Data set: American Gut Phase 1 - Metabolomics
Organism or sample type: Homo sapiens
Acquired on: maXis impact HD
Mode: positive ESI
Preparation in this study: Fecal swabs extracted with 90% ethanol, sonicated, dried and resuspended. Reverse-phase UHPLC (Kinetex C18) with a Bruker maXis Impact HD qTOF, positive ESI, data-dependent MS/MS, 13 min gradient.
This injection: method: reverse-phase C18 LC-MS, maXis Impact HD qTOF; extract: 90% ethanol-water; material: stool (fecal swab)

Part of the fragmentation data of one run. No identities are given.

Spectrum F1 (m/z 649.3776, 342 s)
649.381 10000
647.453 579
640.389 271
619.843 308
609.742 308
605.037 280
600.880 299
593.250 280
591.288 317
475.257 271
475.218 271
401.181 345
394.734 317
351.193 327
275.111 317
213.149 345
199.170 579
170.055 280
155.012 289
149.093 317
133.085 616
83.087 345

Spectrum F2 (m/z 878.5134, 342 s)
817.398 324
803.557 265
791.982 285
784.548 451
783.524 893
783.473 304
782.529 3779
781.529 10000
781.324 451
778.607 343
777.561 589
763.520 550
730.437 294
517.277 285
487.338 275
475.277 314
454.209 285
331.986 491
301.273 245
277.095 559
237.164 294
89.060 442

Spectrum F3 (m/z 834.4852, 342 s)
832.475 352
818.481 383
817.450 312
795.538 443
759.553 524
739.498 815
738.513 4905
737.500 10000
733.544 463
723.035 332
719.485 322
347.863 312
331.186 352
321.121 423
227.208 302
223.165 352
199.173 564
187.031 322
178.113 312
177.116 483
134.091 302
85.097 332

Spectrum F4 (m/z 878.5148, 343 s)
862.493 383
817.444 459
817.386 587
793.731 383
783.532 599
782.537 3572
781.666 446
781.528 10000
777.566 446
763.523 396
719.312 612
662.912 383
577.526 408
531.249 383
495.323 421
472.273 548
287.193 421
281.198 408
243.168 472
243.120 688
235.141 396
199.168 510

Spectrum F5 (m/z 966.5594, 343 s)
933.096 745
891.634 1028
887.550 745
871.591 3188
870.585 5757
869.578 10000
866.644 2595
865.622 2057
853.778 745
801.897 771
789.423 771
753.866 900
643.986 848
586.311 797
547.355 745
297.947 848
289.148 771
199.169 977
177.111 951
173.082 771
133.089 1260
89.059 720

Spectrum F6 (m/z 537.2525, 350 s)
534.379 2150
519.390 1613
502.157 1667
498.302 2150
491.317 3922
490.819 4461
490.750 1613
490.307 10000
488.347 3063
487.997 1613
487.830 2579
477.245 4030
468.539 2526
417.226 5589
357.196 1667
353.878 2311
297.185 1613
210.114 1989
196.084 1719
160.126 1989
133.084 2203
97.100 1719

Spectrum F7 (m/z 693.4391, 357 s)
693.440 10000
691.465 1658
691.379 762
690.444 1523
689.455 677
689.413 541
674.609 677
644.403 897
642.426 677
637.363 1032
637.322 1032
616.347 508
614.357 575
552.545 728
415.195 677
291.179 931
265.167 626
213.183 677
179.034 525
160.830 643
145.101 1151
127.014 575

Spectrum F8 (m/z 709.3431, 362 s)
709.344 7295
707.413 10000
707.113 781
700.361 829
686.062 854
651.384 975
649.349 975
649.309 1975
590.310 781
589.311 829
489.314 805
473.227 878
470.264 1073
469.255 1854
385.178 1171
311.215 1024
297.238 975
243.177 805
221.140 756
203.112 1293
109.064 829
89.063 1000

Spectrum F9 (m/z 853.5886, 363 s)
853.591 10000
851.473 432
851.435 352
850.618 500
850.556 1046
849.629 580
849.565 580
683.407 375
673.378 364
664.289 341
655.346 330
640.086 489
541.474 330
485.283 602
405.486 330
385.171 352
317.243 409
308.281 386
279.099 398
205.121 364
131.086 489
117.091 829

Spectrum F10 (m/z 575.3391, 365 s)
575.345 10000
573.343 1054
572.684 308
554.002 327
541.298 317
519.650 439
482.358 364
445.249 494
290.251 280
270.148 280
211.041 289
177.111 802
172.122 401
155.099 308
135.078 355
133.085 699
122.070 382
121.066 681
102.067 597
89.058 914
87.033 308
80.053 336

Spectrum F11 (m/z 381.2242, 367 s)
381.228 10000
379.312 453
373.974 411
360.226 947
359.217 1132
343.221 370
329.956 473
322.205 947
321.250 741
321.200 1934
319.189 453
262.181 699
261.186 1357
231.034 453
215.175 494
205.015 411
185.027 699
179.173 494
177.159 432
151.095 432
112.087 494
83.008 473

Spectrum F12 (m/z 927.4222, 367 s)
927.429 10000
925.435 5581
923.089 719
870.428 719
868.414 925
867.408 2003
865.421 942
807.371 753
780.984 668
748.969 634
688.358 634
684.749 805
623.509 753
567.302 719
541.926 753
365.247 651
305.219 1182
223.152 753
215.137 685
197.125 685
183.110 788
141.073 1113

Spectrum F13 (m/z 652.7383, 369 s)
652.737 10000
651.081 3721
650.748 3037
647.386 1462
646.730 1924
645.406 2734
645.078 2878
451.230 3101
377.243 1462
333.213 1510
291.230 1876
276.158 1383
254.142 1844
247.203 2607
232.130 1686
221.139 4404
177.112 5039
175.098 1526
133.084 8730
121.063 1542
89.058 5596
87.042 2688

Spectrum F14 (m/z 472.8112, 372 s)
464.294 319
232.127 269
228.204 1687
227.200 10000
188.104 234
183.173 603
177.110 536
166.088 253
144.079 213
133.086 1167
95.084 351
89.059 810

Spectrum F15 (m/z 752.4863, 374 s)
752.486 10000
750.450 138
749.954 315
749.452 363
551.303 273
228.203 165
227.201 188

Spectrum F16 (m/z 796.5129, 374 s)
796.513 10000
793.979 181
793.478 152
792.564 243
595.332 293
228.205 208
227.200 297

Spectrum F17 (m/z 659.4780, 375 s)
659.479 1740
642.449 371
641.448 1071
463.251 250
228.204 1581
227.200 10000
177.112 227
133.086 722
89.059 603

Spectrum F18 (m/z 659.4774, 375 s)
659.478 1639
642.449 345
641.448 1017
463.251 209
228.204 1603
227.200 10000
177.111 283
133.086 561
89.059 592

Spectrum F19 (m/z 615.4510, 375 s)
615.451 1398
598.425 440
597.422 1359
228.204 1470
227.200 10000
177.111 223
133.086 493
89.059 437

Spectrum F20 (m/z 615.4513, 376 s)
615.451 2231
598.425 679
597.422 2002
228.204 1595
227.201 10000
177.112 257
133.085 540
89.059 397

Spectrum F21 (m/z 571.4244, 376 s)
571.424 992
554.398 472
553.395 1720
228.204 1534
227.201 10000
177.112 215
133.086 413
89.059 399

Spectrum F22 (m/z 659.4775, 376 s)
659.478 1610
642.449 302
641.447 1058
463.253 205
228.204 1642
227.201 10000
133.085 590
89.059 490

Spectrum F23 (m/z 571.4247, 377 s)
571.424 1011
554.399 545
553.395 1605
228.204 1637
227.201 10000
133.085 432
89.059 405

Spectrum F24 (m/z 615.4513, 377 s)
615.452 1489
598.427 474
597.421 1422
228.204 1555
227.201 10000
133.085 503
89.059 444

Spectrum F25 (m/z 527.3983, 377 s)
527.399 574
510.372 518
509.369 1805
228.204 1580
227.201 10000
133.085 341
89.059 247

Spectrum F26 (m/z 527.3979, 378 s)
527.398 545
510.373 535
509.369 1718
228.203 1659
227.201 10000
133.086 275

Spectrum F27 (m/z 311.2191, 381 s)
311.220 10000
309.220 435
231.169 522
229.070 544
228.112 544
209.081 391

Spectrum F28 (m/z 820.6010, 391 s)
820.605 10000
818.464 1416
817.537 1829
776.439 1033
763.370 1387
762.464 1121
722.512 3186
721.507 5249
721.415 1091
703.359 1918
643.357 1622
584.331 1564
583.321 1947
531.371 1091
519.258 1062
441.307 1918
303.229 1062
247.159 1210
229.199 1593
193.051 1239
133.086 1888
131.083 1033

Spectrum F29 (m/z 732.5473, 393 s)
732.552 10000
730.744 1024
729.497 762
729.438 850
717.479 850
716.505 762
715.505 1438
677.345 1613
633.457 3616
633.360 806
617.322 959
616.438 959
615.450 1351
525.310 872
419.232 741
301.282 1068
227.202 1242
189.135 850
177.115 1655
143.084 1046
133.087 2113
89.061 1960

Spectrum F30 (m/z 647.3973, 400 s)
647.399 10000
645.421 367
645.296 70
644.452 276
644.406 210
644.364 120
585.362 118
532.311 101
525.350 73
521.925 82
465.310 134
397.237 76
325.275 186
321.251 97
285.260 68
236.127 71
229.201 96
228.206 283
227.201 259
133.089 75
111.086 66
89.058 151
